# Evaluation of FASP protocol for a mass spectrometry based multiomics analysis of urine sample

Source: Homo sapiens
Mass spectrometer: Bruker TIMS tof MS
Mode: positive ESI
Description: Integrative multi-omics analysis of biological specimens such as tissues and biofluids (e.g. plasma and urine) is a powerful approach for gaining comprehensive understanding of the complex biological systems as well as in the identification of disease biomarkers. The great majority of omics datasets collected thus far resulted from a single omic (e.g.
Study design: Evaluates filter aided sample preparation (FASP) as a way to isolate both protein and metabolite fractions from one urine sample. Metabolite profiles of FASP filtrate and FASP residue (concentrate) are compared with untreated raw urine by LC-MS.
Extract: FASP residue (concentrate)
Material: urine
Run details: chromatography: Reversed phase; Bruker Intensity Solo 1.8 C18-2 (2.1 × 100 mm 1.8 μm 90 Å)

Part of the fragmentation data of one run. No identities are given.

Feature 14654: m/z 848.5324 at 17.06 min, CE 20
strong (>30%): 184.0722 599.4949 665.5055 780.5432 781.5503 846.6296 848.5292
medium (5-30%): 41.0382 146.9798 162.9491 215.1830 446.2675 575.4945 576.5025 597.4572 597.4804 598.4822 663.4939 664.4940 665.5692 721.4684 723.4856 725.5463 747.5462 782.5643 782.5864 787.4808 846.5540

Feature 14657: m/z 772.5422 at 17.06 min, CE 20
strong (>30%): 184.0724
medium (5-30%): 124.9988 185.0760 772.5468
weak (<5%): 756.5487

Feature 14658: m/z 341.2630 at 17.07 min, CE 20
strong (>30%): 184.0741 341.2637
medium (5-30%): 43.0546 60.0443 170.9944 208.1229 256.2630 264.2685 283.0478 331.2921
weak (<5%): 127.0624 311.1002

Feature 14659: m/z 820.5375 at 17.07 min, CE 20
strong (>30%): 146.9801 184.0717 637.4751 820.5386
medium (5-30%): 124.9987 185.0747 203.1784 280.4339 441.2307 599.4880 621.4777 622.4820 635.4603 637.5213 638.4764 638.5753 639.4879 648.4979 652.5909 751.5650 755.5258 762.4700 774.5013 781.2527 800.5715 804.5431 809.5700 818.5834

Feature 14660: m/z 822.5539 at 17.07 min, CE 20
strong (>30%): 184.0712 637.4759 820.5398
medium (5-30%): 109.1017 133.0965 146.9807 206.0548 221.1380 250.1118 571.4573 627.5175 638.4758 638.5916 639.4911 640.4941 640.5861 641.4641 641.5051 761.4668 782.5662 796.2645 804.5474 805.5573 806.5571 808.5774 810.6491 820.5963 822.5541

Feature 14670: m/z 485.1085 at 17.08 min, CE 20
strong (>30%): 485.1099
medium (5-30%): 255.2076 424.3940 442.4046
weak (<5%): 132.9643 194.9574 225.9597 293.2179 448.8751 455.0030

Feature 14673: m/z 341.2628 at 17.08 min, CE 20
strong (>30%): 341.2634
medium (5-30%): 83.0479 98.9838 109.0986 163.1470 262.2506 264.2395 265.2728 296.8187
weak (<5%): 168.9987 314.1627

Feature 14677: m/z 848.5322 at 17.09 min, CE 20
strong (>30%): 146.9807 184.0732 780.5441 781.5466 846.6321 848.5361
medium (5-30%): 67.0158 166.0634 175.1469 199.1268 385.2858 442.2336 478.4192 569.3413 575.5038 576.5052 653.6021 663.4963 664.5692 664.7286 665.5063 721.4700 723.4824 782.5477 787.5450 788.4893 830.5590 846.5394

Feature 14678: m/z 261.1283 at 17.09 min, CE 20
strong (>30%): 261.1277
medium (5-30%): 67.0529 109.1006

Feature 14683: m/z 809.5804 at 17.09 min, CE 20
strong (>30%): 184.0718
medium (5-30%): 124.9981 146.9809 807.5616 809.5803
weak (<5%): 625.5109 626.5784

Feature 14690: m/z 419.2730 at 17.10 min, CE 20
strong (>30%): 419.2728
medium (5-30%): 110.1027 223.0234 377.1902
weak (<5%): 40.9611 231.9001 260.9114 297.9792 335.9220

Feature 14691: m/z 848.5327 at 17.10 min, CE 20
strong (>30%): 146.9798 184.0721 597.4790 846.6280
medium (5-30%): 86.0949 109.0985 173.1290 185.0741 309.2795 407.3366 568.5095 575.4936 621.4799 663.4912 664.4904 664.5571 665.5058 667.5186 721.4728 739.8311 780.5472 781.5541 782.5638 787.4976 788.5509 824.1720 846.5555 848.5356
